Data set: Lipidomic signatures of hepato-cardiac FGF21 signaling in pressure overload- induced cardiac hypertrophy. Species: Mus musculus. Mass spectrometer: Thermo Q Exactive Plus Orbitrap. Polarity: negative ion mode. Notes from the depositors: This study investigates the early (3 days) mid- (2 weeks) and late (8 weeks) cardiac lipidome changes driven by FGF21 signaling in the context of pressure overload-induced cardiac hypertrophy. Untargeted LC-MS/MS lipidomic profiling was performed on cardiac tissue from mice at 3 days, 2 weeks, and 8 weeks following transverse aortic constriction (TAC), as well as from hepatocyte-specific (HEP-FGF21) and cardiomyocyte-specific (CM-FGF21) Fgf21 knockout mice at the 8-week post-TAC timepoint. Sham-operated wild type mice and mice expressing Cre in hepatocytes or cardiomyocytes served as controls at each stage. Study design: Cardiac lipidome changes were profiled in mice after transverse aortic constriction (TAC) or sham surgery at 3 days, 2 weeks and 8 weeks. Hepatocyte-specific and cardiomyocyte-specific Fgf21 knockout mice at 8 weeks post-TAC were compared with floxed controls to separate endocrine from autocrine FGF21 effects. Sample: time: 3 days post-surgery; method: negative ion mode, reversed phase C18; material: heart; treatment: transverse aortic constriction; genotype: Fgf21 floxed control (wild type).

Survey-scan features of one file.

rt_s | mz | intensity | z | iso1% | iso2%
456 | 238.9945 | 9.1e4 | - | - | -
456 | 214.9930 | 8.6e4 | - | - | -
456 | 417.0174 | 7.7e4 | - | - | -
456 | 162.9977 | 7.6e4 | - | - | -
456 | 904.5696 | 7.2e4 | - | - | -
456 | 252.9905 | 7.2e4 | - | - | -
456 | 525.0190 | 6.9e4 | - | - | -
457 | 341.0043 | 1.2e5 | - | - | -
457 | 742.5404 | 1.2e5 | 1 | 40 | -
457 | 341.8579 | 7.5e4 | - | - | -
457 | 639.0294 | 6.8e4 | - | - | -
458 | 985.5123 | 1.9e5 | - | - | -
458 | 365.0248 | 8.7e4 | - | - | -
458 | 195.0065 | 7.9e4 | - | - | -
458 | 517.0315 | 6.7e4 | - | - | -
458 | 591.0479 | 6.7e4 | - | - | -
459 | 792.5570 | 2.0e5 | 1 | 48 | -
459 | 212.9101 | 1.4e5 | - | - | -
459 | 152.9957 | 1.2e5 | - | - | -
459 | 212.9973 | 1.2e5 | - | - | -
459 | 267.0064 | 1.1e5 | - | - | -
459 | 984.5135 | 1.0e5 | - | - | -
459 | 415.0216 | 9.9e4 | - | - | -
459 | 899.5669 | 8.0e4 | - | - | -
459 | 593.0436 | 8.0e4 | - | - | -
459 | 629.0254 | 7.0e4 | - | - | -
459 | 467.0144 | 6.9e4 | - | - | -
459 | 228.9924 | 6.5e4 | - | - | -
459 | 377.0252 | 6.4e4 | - | - | -
459 | 475.0223 | 6.4e4 | - | - | -
460 | 912.4560 | 1.8e5 | - | - | -
460 | 497.0246 | 1.2e5 | - | - | -
460 | 487.0207 | 1.2e5 | - | - | -
460 | 293.1763 | 8.5e4 | - | - | -
460 | 725.0442 | 7.6e4 | - | - | -
460 | 358.9961 | 7.2e4 | - | - | -
460 | 661.0320 | 6.6e4 | - | - | -
460 | 335.0143 | 6.6e4 | - | - | -
460 | 833.5167 | 6.5e4 | - | - | -
460 | 188.9971 | 1.5e5 | - | - | -
460 | 205.0085 | 8.7e4 | - | - | -
460 | 245.0041 | 8.6e4 | - | - | -
460 | 353.0049 | 7.8e4 | - | - | -
460 | 297.1628 | 7.7e4 | - | - | -
460 | 194.9877 | 7.5e4 | - | - | -
460 | 215.0130 | 7.2e4 | - | - | -
460 | 409.0311 | 6.4e4 | - | - | -
461 | 431.0329 | 6.5e4 | - | - | -
461 | 465.0181 | 1.0e5 | - | - | -
461 | 192.9884 | 1.0e5 | - | - | -
461 | 187.1060 | 8.1e4 | - | - | -
461 | 876.4499 | 7.4e4 | 1 | 83 | -
462 | 840.5766 | 2.2e5 | 1 | 61 | -
462 | 731.4888 | 1.0e5 | - | - | -
462 | 617.0255 | 6.6e4 | - | - | -
463 | 176.9970 | 9.8e4 | - | - | -
463 | 569.0242 | 8.8e4 | - | - | -
463 | 583.0399 | 8.0e4 | - | - | -
463 | 331.0028 | 7.2e4 | - | - | -
463 | 832.5133 | 1.1e5 | - | - | -
463 | 413.0259 | 9.1e4 | - | - | -
463 | 577.0320 | 8.8e4 | - | - | -
463 | 230.9883 | 8.8e4 | - | - | -
463 | 615.0463 | 8.3e4 | - | - | -
463 | 479.0340 | 8.1e4 | - | - | -
463 | 862.4555 | 8.1e4 | - | - | -
463 | 389.0064 | 7.0e4 | - | - | -
463 | 239.0143 | 6.6e4 | - | - | -
463 | 274.9960 | 6.6e4 | - | - | -
463 | 266.9900 | 6.4e4 | - | - | -
464 | 890.5751 | 2.0e5 | - | - | -
464 | 867.4571 | 8.0e4 | - | - | -
464 | 164.9957 | 7.5e4 | - | - | -
464 | 782.5352 | 7.5e4 | - | - | -
464 | 651.0284 | 6.6e4 | - | - | -
464 | 545.0064 | 6.4e4 | - | - | -
465 | 349.0135 | 1.1e5 | - | - | -
465 | 262.9950 | 1.1e5 | - | - | -
465 | 461.0255 | 7.0e4 | - | - | -
466 | 787.5982 | 2.3e5 | 1 | 46 | -
466 | 527.0350 | 8.6e4 | - | - | -
466 | 245.0041 | 7.9e4 | - | - | -
467 | 911.5666 | 2.2e5 | 1 | 50 | -
467 | 159.9775 | 1.6e5 | - | - | -
467 | 736.5521 | 1.2e5 | - | - | -
467 | 289.0118 | 8.1e4 | - | - | -
467 | 299.0163 | 7.4e4 | - | - | -
467 | 729.0572 | 7.1e4 | - | - | -
467 | 673.0511 | 7.1e4 | - | - | -
467 | 837.5494 | 6.8e4 | - | - | -
467 | 863.4372 | 1.2e5 | - | - | -
467 | 555.0300 | 7.4e4 | - | - | -
467 | 219.0044 | 6.4e4 | - | - | -
468 | 890.4654 | 1.9e5 | - | - | -
468 | 948.4709 | 8.3e4 | - | - | -
469 | 568.4952 | 1.5e5 | - | - | -
469 | 816.4394 | 1.1e5 | - | - | -
469 | 503.0161 | 8.4e4 | - | - | -
469 | 393.0200 | 8.0e4 | - | - | -
469 | 856.5975 | 7.4e4 | - | - | -
